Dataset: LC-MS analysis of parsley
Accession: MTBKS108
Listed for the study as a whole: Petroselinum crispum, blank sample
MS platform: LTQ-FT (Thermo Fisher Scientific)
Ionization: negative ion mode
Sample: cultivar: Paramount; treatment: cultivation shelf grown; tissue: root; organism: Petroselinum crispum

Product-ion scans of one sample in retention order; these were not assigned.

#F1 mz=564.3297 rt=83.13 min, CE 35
504.3326: 100

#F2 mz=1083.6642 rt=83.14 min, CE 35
1069.2676: 100; 1066.4761: 37; 1065.5061: 35; 1063.1190: 80; 963.1019: 55; 962.1890: 34; 939.0624: 97; 875.4622: 25; 815.5374: 32; 750.6484: 57; 563.7476: 48; 503.0154: 60

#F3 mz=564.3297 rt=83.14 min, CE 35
506.3605: 100; 505.5543: 23; 504.5814: 11

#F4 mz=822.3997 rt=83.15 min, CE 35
804.7276: 13; 803.9827: 10; 800.0744: 7; 791.6934: 4; 788.4126: 5; 786.4717: 44; 778.6005: 7; 777.9484: 5; 776.6558: 8; 775.2537: 6; 758.9987: 4; 744.2610: 7; 625.8478: 6; 605.4125: 5; 539.9555: 9; 534.6561: 8; 533.5981: 5; 511.3897: 7; 440.6628: 6; 306.1757: 100; 288.2380: 27; 272.1170: 9; 254.0855: 19

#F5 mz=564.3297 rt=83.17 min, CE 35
504.3057: 100

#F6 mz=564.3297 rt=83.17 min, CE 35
505.3687: 100; 504.5307: 35

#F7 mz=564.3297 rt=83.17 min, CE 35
506.3666: 100; 505.5167: 32; 504.3859: 9

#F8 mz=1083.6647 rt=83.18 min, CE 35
1065.6482: 56; 1055.0846: 24; 1039.9700: 100; 1025.5393: 70; 963.4781: 13; 947.7153: 28; 870.0792: 31; 856.3116: 95; 825.4921: 26; 776.4633: 18; 623.1680: 21; 552.3722: 14; 459.3745: 9

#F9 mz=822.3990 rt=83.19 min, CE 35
804.2299: 22; 786.5593: 9; 778.3918: 11; 775.8528: 5; 770.2852: 6; 760.2401: 10; 744.3591: 16; 742.5833: 9; 726.5175: 12; 700.8641: 9; 693.5048: 14; 691.6120: 5; 646.8533: 6; 580.4775: 9; 564.4214: 4; 549.3657: 5; 522.0049: 7; 517.4619: 7; 510.2332: 6; 505.2107: 9; 437.3073: 5; 405.4379: 5; 402.1844: 4; 365.3554: 5; 306.2107: 100; 288.2294: 7; 272.2465: 9; 254.0299: 8

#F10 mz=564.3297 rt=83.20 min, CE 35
504.3331: 100

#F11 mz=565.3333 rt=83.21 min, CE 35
505.3932: 100; 504.5061: 18

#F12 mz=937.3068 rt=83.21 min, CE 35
817.1022: 6; 799.2061: 100

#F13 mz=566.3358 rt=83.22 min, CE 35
506.4001: 100; 505.4515: 27; 504.3286: 12

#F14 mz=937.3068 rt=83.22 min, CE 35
818.2802: 4; 817.2727: 4; 800.2262: 100; 799.2299: 70

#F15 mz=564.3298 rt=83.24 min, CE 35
504.3094: 100

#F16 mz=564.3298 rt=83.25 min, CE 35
505.3645: 100; 504.4944: 32

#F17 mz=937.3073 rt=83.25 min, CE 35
799.2018: 100

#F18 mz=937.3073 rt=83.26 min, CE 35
800.2346: 100; 799.3098: 54

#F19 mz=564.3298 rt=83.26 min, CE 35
506.4146: 100; 505.4835: 17; 504.3626: 12

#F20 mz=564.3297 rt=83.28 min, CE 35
504.3313: 100

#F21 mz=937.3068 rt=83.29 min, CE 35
799.2394: 100

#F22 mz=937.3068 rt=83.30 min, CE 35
800.3069: 100; 799.2488: 29

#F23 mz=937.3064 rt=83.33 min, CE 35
799.2333: 100

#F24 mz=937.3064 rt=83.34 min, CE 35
800.2562: 85; 799.2394: 100

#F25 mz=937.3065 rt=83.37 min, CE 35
799.1876: 100

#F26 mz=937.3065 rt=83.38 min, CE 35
800.2455: 100; 799.3171: 27

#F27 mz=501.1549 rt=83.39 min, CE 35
381.1181: 100

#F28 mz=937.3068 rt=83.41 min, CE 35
799.2271: 100

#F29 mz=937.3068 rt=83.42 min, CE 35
800.2584: 100; 799.3666: 31

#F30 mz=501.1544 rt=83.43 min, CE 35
381.1292: 100

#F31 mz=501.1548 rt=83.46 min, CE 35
381.0979: 100

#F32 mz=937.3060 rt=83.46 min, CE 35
799.2329: 100

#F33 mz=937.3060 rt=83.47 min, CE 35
800.2892: 100; 799.2045: 36

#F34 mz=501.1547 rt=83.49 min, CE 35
381.1209: 100

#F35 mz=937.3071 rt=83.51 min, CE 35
799.3645: 100; 798.7576: 5; 487.1562: 5

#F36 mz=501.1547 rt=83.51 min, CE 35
382.1705: 100; 381.1642: 64

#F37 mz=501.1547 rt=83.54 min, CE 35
381.0857: 100

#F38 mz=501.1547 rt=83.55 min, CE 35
382.2000: 78; 381.1083: 100

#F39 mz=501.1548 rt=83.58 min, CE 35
381.1098: 100

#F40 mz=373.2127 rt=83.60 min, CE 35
355.3576: 32; 354.2287: 5; 327.2776: 100; 195.1838: 4

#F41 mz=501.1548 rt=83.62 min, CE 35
381.0788: 100

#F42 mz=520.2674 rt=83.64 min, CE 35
501.5401: 6; 484.1195: 7; 482.2545: 4; 433.2905: 100; 280.2908: 9; 279.1821: 5; 152.9999: 6

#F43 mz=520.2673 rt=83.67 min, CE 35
501.3943: 7; 433.3622: 100; 280.2610: 14; 279.2238: 8; 153.0243: 8

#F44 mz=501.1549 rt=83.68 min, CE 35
381.1159: 100

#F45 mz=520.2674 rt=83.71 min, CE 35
433.3711: 100; 280.2367: 9; 279.2686: 4; 152.9246: 7

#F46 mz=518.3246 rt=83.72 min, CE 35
482.3257: 5; 279.3336: 100

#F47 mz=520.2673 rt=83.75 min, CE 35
433.2914: 100; 280.3280: 7; 152.9677: 7

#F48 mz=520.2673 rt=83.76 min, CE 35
434.3899: 100; 433.2704: 28; 152.9442: 8

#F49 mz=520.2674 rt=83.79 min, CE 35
433.2714: 100; 152.9347: 7

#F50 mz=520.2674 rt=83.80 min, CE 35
434.3018: 100; 433.3265: 22; 152.9075: 10

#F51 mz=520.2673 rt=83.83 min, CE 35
433.2882: 100; 152.9770: 8
